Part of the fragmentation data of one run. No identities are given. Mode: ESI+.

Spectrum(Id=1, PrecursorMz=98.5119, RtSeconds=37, mz=np.array([77.9988, 80.0494, 81.0335, 82.0653, 87.0040, 90.9475, 96.0093]), ab=np.array([9, 3, 17, 1, 100, 14, 8]))

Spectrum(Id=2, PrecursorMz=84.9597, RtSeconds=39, mz=np.array([84.9597, 85.0285, 85.0396, 85.0760]), ab=np.array([100, 12, 49, 75]))

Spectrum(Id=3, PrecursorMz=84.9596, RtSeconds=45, mz=np.array([84.9597, 85.0284, 85.0396, 85.0471, 85.0648, 85.0760, 85.0841]), ab=np.array([100, 9, 34, 5, 3, 11, 3]))

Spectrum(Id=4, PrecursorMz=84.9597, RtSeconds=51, mz=np.array([84.9597, 85.0285, 85.0396, 85.0471, 85.0649, 85.0759, 85.0841]), ab=np.array([100, 8, 27, 5, 4, 9, 1]))

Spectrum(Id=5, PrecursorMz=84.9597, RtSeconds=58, mz=np.array([84.9597, 85.0285, 85.0397, 85.0471, 85.0649, 85.0760, 85.0840]), ab=np.array([100, 8, 23, 5, 1, 11, 2]))

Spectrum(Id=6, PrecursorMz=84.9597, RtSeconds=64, mz=np.array([84.9597, 85.0285, 85.0396, 85.0477, 85.0647, 85.0761, 85.0839]), ab=np.array([100, 6, 21, 4, 3, 7, 1]))

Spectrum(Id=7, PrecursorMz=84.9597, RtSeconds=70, mz=np.array([84.9597, 85.0285, 85.0397, 85.0473, 85.0648, 85.0761, 85.0839]), ab=np.array([100, 10, 21, 5, 3, 9, 3]))

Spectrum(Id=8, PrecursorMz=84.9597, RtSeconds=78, mz=np.array([84.9597, 85.0284, 85.0396, 85.0478, 85.0649, 85.0760, 85.0840]), ab=np.array([100, 8, 18, 3, 2, 7, 2]))

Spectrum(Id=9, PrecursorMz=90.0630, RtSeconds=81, mz=np.array([79.0179, 87.0041, 88.0231, 90.0632]), ab=np.array([100, 25, 36, 4]))

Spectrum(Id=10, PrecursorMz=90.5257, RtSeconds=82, mz=np.array([79.0180, 88.0231]), ab=np.array([100, 38]))

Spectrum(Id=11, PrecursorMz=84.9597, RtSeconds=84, mz=np.array([84.9597, 85.0284, 85.0397, 85.0479, 85.0648, 85.0761, 85.0843]), ab=np.array([100, 8, 17, 3, 1, 8, 1]))

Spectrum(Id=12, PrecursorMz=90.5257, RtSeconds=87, mz=np.array([79.0179, 86.9892, 88.0039, 88.0231]), ab=np.array([100, 1, 7, 40]))

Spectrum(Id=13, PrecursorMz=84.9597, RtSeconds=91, mz=np.array([84.9597, 85.0285, 85.0396, 85.0761, 85.0840]), ab=np.array([100, 7, 23, 11, 2]))

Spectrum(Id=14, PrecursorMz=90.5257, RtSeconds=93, mz=np.array([79.0179, 85.1078, 88.0231]), ab=np.array([100, 1, 37]))

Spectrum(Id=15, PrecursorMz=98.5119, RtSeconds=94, mz=np.array([77.9988, 87.0040, 90.9475, 96.0092]), ab=np.array([9, 100, 13, 8]))

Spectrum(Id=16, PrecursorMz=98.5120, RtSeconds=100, mz=np.array([77.9988, 87.0040, 90.9476, 96.0092]), ab=np.array([8, 100, 14, 10]))

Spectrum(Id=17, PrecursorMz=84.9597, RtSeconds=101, mz=np.array([84.9597, 85.0286, 85.0397, 85.0479, 85.0649, 85.0762, 85.0843]), ab=np.array([100, 9, 21, 4, 1, 8, 4]))

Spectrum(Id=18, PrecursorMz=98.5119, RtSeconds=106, mz=np.array([77.9988, 87.0040, 90.9477, 96.0091]), ab=np.array([8, 100, 15, 13]))

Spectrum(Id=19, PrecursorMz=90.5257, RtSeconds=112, mz=np.array([79.0180, 88.0232]), ab=np.array([100, 47]))

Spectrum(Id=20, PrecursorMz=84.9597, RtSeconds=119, mz=np.array([82.0914, 84.9597]), ab=np.array([1, 100]))

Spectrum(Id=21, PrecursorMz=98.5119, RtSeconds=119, mz=np.array([77.9988, 81.0697, 87.0041, 90.9476, 96.0092]), ab=np.array([12, 1, 100, 16, 13]))

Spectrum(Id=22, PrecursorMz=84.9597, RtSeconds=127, mz=np.array([84.9597, 85.0282, 85.0397, 85.0649, 85.0761, 85.0841]), ab=np.array([100, 11, 35, 3, 18, 3]))

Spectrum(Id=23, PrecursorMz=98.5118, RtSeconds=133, mz=np.array([77.9988, 81.0700, 87.0040, 90.9476, 96.0092]), ab=np.array([9, 1, 100, 15, 8]))

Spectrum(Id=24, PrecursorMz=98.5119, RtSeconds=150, mz=np.array([77.9988, 87.0040, 90.9476, 96.0093]), ab=np.array([7, 100, 14, 7]))

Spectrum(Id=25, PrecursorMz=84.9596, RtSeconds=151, mz=np.array([84.9597, 85.0285, 85.0397, 85.0477, 85.0654, 85.0759, 85.0838]), ab=np.array([100, 7, 19, 2, 2, 8, 2]))

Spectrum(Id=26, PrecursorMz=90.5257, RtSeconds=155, mz=np.array([79.0179, 82.8680, 88.0231]), ab=np.array([100, 4, 44]))

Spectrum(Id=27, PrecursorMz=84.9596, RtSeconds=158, mz=np.array([84.9597, 85.0285, 85.0396, 85.0645, 85.0760, 85.0842]), ab=np.array([100, 3, 19, 2, 8, 2]))

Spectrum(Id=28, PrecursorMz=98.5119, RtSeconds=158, mz=np.array([77.9986, 87.0040, 90.9477, 96.0091]), ab=np.array([12, 100, 23, 12]))

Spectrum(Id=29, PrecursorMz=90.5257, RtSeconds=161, mz=np.array([79.0179, 88.0231]), ab=np.array([100, 46]))

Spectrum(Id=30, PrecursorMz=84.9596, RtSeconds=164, mz=np.array([84.9597, 85.0284, 85.0397, 85.0476, 85.0649, 85.0760]), ab=np.array([100, 8, 19, 3, 2, 8]))

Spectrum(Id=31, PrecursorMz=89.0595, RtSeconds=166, mz=np.array([75.0688, 77.9988, 78.0690, 82.9556, 87.0040]), ab=np.array([5, 14, 6, 5, 100]))

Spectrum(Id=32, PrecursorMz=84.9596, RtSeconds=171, mz=np.array([75.9082, 84.9596]), ab=np.array([1, 100]))

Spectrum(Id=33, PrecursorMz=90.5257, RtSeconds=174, mz=np.array([76.5154, 79.0180, 81.3508, 85.5205, 88.0232]), ab=np.array([40, 100, 5, 9, 47]))

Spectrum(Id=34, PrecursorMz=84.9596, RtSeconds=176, mz=np.array([79.0486, 84.9597]), ab=np.array([1, 100]))

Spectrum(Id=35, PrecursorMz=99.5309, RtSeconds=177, mz=np.array([79.0177, 81.0697, 82.0287, 82.0652, 83.0855, 88.0042]), ab=np.array([69, 44, 100, 97, 49, 82]))

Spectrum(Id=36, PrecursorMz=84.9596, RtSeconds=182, mz=np.array([84.9597, 85.0034, 85.0282, 85.0396, 85.0475, 85.0646, 85.0761]), ab=np.array([100, 1, 3, 18, 3, 2, 7]))

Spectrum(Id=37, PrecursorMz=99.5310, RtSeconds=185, mz=np.array([79.0180, 81.0700, 82.0289, 82.0650, 83.0128, 88.0041]), ab=np.array([40, 35, 42, 39, 43, 100]))

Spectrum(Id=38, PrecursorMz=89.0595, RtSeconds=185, mz=np.array([87.0040]), ab=np.array([100]))

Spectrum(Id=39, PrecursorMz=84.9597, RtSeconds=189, mz=np.array([84.9597, 85.0284, 85.0397, 85.0760, 85.0843]), ab=np.array([100, 3, 23, 10, 2]))

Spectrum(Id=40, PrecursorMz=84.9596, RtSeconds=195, mz=np.array([84.9597, 85.0283, 85.0396, 85.0649, 85.0760]), ab=np.array([100, 6, 18, 2, 8]))

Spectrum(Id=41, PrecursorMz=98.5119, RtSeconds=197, mz=np.array([77.9986, 80.0494, 81.0451, 81.0701, 87.0040, 90.9477, 96.0092]), ab=np.array([10, 3, 3, 3, 100, 18, 12]))

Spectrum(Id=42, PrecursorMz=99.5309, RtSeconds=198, mz=np.array([81.0448, 81.0700, 82.0287, 82.0654, 83.0124, 83.0855, 85.0283, 88.0043, 90.0932, 97.0092]), ab=np.array([37, 49, 52, 62, 47, 68, 39, 100, 43, 98]))

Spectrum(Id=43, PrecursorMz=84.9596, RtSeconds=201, mz=np.array([84.9597, 85.0284, 85.0396, 85.0648, 85.0760]), ab=np.array([100, 7, 24, 3, 9]))

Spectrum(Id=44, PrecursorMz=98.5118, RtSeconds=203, mz=np.array([81.0699, 87.0040, 90.9476, 96.0092]), ab=np.array([3, 100, 14, 15]))

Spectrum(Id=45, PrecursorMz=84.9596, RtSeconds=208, mz=np.array([84.9597, 85.0288, 85.0396, 85.0758]), ab=np.array([100, 5, 22, 11]))

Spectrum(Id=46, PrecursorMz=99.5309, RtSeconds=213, mz=np.array([79.0180, 81.0451, 81.0700, 82.0289, 82.0651, 88.0041]), ab=np.array([39, 26, 50, 39, 100, 32]))

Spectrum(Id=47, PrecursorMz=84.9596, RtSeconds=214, mz=np.array([84.9597, 85.0285, 85.0398, 85.0649, 85.0760, 85.0839]), ab=np.array([100, 7, 27, 2, 12, 3]))

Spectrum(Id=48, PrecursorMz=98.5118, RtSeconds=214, mz=np.array([77.9988, 81.0448, 87.0040, 90.9476]), ab=np.array([6, 4, 100, 16]))

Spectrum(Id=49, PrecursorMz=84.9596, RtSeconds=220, mz=np.array([80.1086, 84.9597]), ab=np.array([2, 100]))

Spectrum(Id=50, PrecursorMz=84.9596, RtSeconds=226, mz=np.array([84.9597, 85.0287, 85.0397, 85.0475, 85.0648, 85.0759]), ab=np.array([100, 6, 36, 5, 3, 15]))

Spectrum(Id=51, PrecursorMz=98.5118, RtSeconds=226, mz=np.array([77.9991, 87.0040, 90.9476, 96.0093]), ab=np.array([8, 100, 8, 7]))

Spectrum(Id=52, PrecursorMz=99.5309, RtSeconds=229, mz=np.array([75.9258, 79.0178, 81.0447, 81.0698, 82.0286, 82.0652, 83.0128, 83.0855, 88.0043]), ab=np.array([33, 42, 87, 100, 54, 76, 39, 45, 46]))

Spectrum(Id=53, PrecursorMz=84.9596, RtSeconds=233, mz=np.array([84.9596, 85.0284, 85.0396, 85.0650, 85.0761]), ab=np.array([100, 10, 49, 4, 29]))

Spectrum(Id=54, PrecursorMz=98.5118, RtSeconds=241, mz=np.array([77.9988, 81.0451, 87.0040, 90.9476]), ab=np.array([6, 8, 100, 30]))

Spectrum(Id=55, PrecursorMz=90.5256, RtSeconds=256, mz=np.array([79.0180, 80.0963, 88.0233]), ab=np.array([100, 20, 23]))

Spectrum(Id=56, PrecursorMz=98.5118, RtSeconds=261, mz=np.array([81.0336, 81.0447, 87.0040, 90.9477, 96.0092]), ab=np.array([4, 8, 100, 17, 9]))

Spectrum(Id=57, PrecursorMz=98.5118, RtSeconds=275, mz=np.array([77.9990, 81.0450, 87.0041, 90.9476, 96.0096]), ab=np.array([7, 9, 100, 17, 7]))

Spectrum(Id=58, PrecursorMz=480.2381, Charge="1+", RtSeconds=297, mz=np.array([91.0541, 116.1069, 308.2937, 352.2034, 388.1801, 444.2682, 480.2425]), ab=np.array([37, 1, 5, 14, 25, 3, 100]))

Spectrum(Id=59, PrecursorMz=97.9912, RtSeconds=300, mz=np.array([77.9984, 81.0450, 87.0040, 90.9478]), ab=np.array([7, 9, 100, 26]))

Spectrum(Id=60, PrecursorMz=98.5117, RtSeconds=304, mz=np.array([87.0040, 90.9477, 92.9616]), ab=np.array([100, 10, 5]))

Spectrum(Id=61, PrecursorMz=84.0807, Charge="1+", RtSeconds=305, mz=np.array([79.1107, 84.0808]), ab=np.array([4, 100]))

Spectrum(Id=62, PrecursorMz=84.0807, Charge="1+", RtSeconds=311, mz=np.array([84.0444, 84.0556, 84.0808]), ab=np.array([100, 16, 57]))

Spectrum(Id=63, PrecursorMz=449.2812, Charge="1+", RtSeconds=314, mz=np.array([91.0541, 92.0574, 269.1479, 270.1505, 356.2162, 357.2195, 449.2822]), ab=np.array([19, 6, 1, 1, 8, 23, 100]))

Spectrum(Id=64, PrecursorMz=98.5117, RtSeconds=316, mz=np.array([81.0447, 81.0699, 87.0040]), ab=np.array([11, 8, 100]))

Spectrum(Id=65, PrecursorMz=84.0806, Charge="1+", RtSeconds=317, mz=np.array([79.3837, 84.0808]), ab=np.array([6, 100]))

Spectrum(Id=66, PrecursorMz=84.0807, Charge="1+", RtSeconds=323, mz=np.array([78.0836, 84.0808]), ab=np.array([7, 100]))

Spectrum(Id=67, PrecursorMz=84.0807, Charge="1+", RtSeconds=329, mz=np.array([84.0444, 84.0558, 84.0808]), ab=np.array([100, 15, 61]))

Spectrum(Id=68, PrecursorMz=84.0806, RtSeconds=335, mz=np.array([82.8810, 84.0444, 84.0557, 84.0808]), ab=np.array([3, 100, 21, 53]))

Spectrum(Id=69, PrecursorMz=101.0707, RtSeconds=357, mz=np.array([84.0440, 101.0709]), ab=np.array([4, 100]))

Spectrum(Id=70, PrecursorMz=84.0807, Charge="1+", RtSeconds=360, mz=np.array([75.7221, 84.0808]), ab=np.array([6, 100]))

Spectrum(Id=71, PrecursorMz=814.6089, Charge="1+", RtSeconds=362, mz=np.array([85.1010, 90.0548, 184.0729, 263.0465, 319.1088, 328.3204, 375.1715, 431.2338, 487.2967]), ab=np.array([1, 56, 1, 3, 5, 100, 11, 4, 1]))

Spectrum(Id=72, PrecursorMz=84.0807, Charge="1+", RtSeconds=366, mz=np.array([76.6724, 84.0809]), ab=np.array([6, 100]))

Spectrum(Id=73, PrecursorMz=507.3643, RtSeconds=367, mz=np.array([80.9479, 321.1147, 322.1180, 339.2504, 376.1754, 377.1781, 378.1805, 434.2432, 490.3059, 507.3676]), ab=np.array([19, 29, 21, 100, 21, 64, 75, 51, 42, 35]))

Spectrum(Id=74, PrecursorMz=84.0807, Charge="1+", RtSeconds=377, mz=np.array([78.9917, 84.0809]), ab=np.array([7, 100]))

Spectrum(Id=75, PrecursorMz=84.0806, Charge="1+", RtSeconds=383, mz=np.array([77.6638, 84.0807]), ab=np.array([5, 100]))

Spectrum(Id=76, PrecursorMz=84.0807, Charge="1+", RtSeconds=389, mz=np.array([84.0444, 84.0557, 84.0637, 84.0808]), ab=np.array([100, 25, 22, 81]))

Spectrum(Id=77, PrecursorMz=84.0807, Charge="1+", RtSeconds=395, mz=np.array([84.0444, 84.0556, 84.0636, 84.0808]), ab=np.array([67, 29, 17, 100]))

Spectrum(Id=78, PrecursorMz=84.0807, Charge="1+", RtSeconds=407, mz=np.array([78.0194, 84.0808]), ab=np.array([4, 100]))

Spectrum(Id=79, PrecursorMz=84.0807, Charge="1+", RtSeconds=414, mz=np.array([84.0444, 84.0556, 84.0637, 84.0808]), ab=np.array([49, 39, 31, 100]))

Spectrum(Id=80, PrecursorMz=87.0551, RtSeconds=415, mz=np.array([75.3808, 87.0552]), ab=np.array([2, 100]))

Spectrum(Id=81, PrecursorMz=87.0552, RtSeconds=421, mz=np.array([77.0127, 87.0553]), ab=np.array([2, 100]))

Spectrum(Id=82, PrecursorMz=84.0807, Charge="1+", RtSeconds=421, mz=np.array([84.0445, 84.0556, 84.0637, 84.0808]), ab=np.array([36, 31, 28, 100]))

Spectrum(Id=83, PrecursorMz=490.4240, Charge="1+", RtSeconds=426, mz=np.array([90.0549, 147.0801, 163.1115, 328.3204]), ab=np.array([29, 2, 100, 46]))

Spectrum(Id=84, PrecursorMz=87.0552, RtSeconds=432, mz=np.array([87.0552, 87.0630, 87.0917]), ab=np.array([100, 15, 13]))

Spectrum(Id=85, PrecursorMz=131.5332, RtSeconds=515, mz=np.array([78.9989, 88.0042, 97.0094, 100.0141, 106.0149, 111.0200, 115.9639, 116.9718]), ab=np.array([3, 100, 56, 4, 3, 6, 39, 6]))

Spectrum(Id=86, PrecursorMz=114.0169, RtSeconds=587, mz=np.array([80.9314, 81.9959, 86.0600, 90.9476, 91.0010, 100.0061, 108.9581]), ab=np.array([1, 19, 1, 8, 100, 4, 2]))

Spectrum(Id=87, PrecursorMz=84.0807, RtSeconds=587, mz=np.array([76.8074, 84.0808]), ab=np.array([4, 100]))

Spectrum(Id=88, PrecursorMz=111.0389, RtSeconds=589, mz=np.array([77.9988, 79.0180, 87.0040, 88.0041, 90.9475, 94.0289, 96.0090, 97.0094, 99.0133, 106.0147]), ab=np.array([3, 8, 32, 100, 4, 2, 2, 43, 4, 2]))

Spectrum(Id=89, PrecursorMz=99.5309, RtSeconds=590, mz=np.array([79.0179, 82.0289, 82.0651, 83.0856, 87.0040, 88.0042, 90.9478, 97.0094]), ab=np.array([7, 3, 4, 3, 25, 100, 13, 48]))

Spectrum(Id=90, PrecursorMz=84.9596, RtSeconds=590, mz=np.array([84.9114, 84.9598, 85.0397, 85.0760]), ab=np.array([1, 100, 10, 4]))

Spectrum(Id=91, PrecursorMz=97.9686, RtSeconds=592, mz=np.array([77.0012, 77.9989, 86.0064, 87.0041, 88.9524, 90.9477, 96.0092]), ab=np.array([1, 9, 13, 100, 2, 37, 7]))

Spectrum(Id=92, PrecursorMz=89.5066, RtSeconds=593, mz=np.array([77.9988, 87.0040]), ab=np.array([11, 100]))

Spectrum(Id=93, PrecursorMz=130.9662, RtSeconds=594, mz=np.array([77.9989, 87.0041, 88.0042, 96.0092, 97.0095, 99.0137, 107.9503, 113.9636, 114.9659, 125.9609]), ab=np.array([14, 100, 7, 5, 2, 4, 3, 77, 2, 3]))

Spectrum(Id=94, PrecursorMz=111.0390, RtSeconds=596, mz=np.array([77.9990, 79.0180, 87.0041, 88.0042, 90.9477, 94.0289, 96.0092, 97.0095, 99.0134, 106.0147]), ab=np.array([3, 20, 31, 100, 3, 5, 3, 54, 3, 3]))

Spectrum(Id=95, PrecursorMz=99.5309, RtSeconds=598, mz=np.array([79.0179, 81.0699, 82.0289, 82.0651, 83.0127, 83.9869, 87.0040, 88.0042, 90.9477, 97.0094]), ab=np.array([24, 2, 3, 5, 3, 2, 15, 100, 10, 40]))

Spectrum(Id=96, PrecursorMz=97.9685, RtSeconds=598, mz=np.array([77.9988, 86.0063, 87.0040, 88.9522, 90.9476, 96.0091]), ab=np.array([8, 13, 100, 2, 31, 8]))

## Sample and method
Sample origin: Homo sapiens
MS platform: Q Exactive
Method: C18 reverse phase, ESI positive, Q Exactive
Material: tooth powder
Extract: methanol-water (1:1)
Clinical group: no disease reported
Data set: phase2 1000 teeth
Accession: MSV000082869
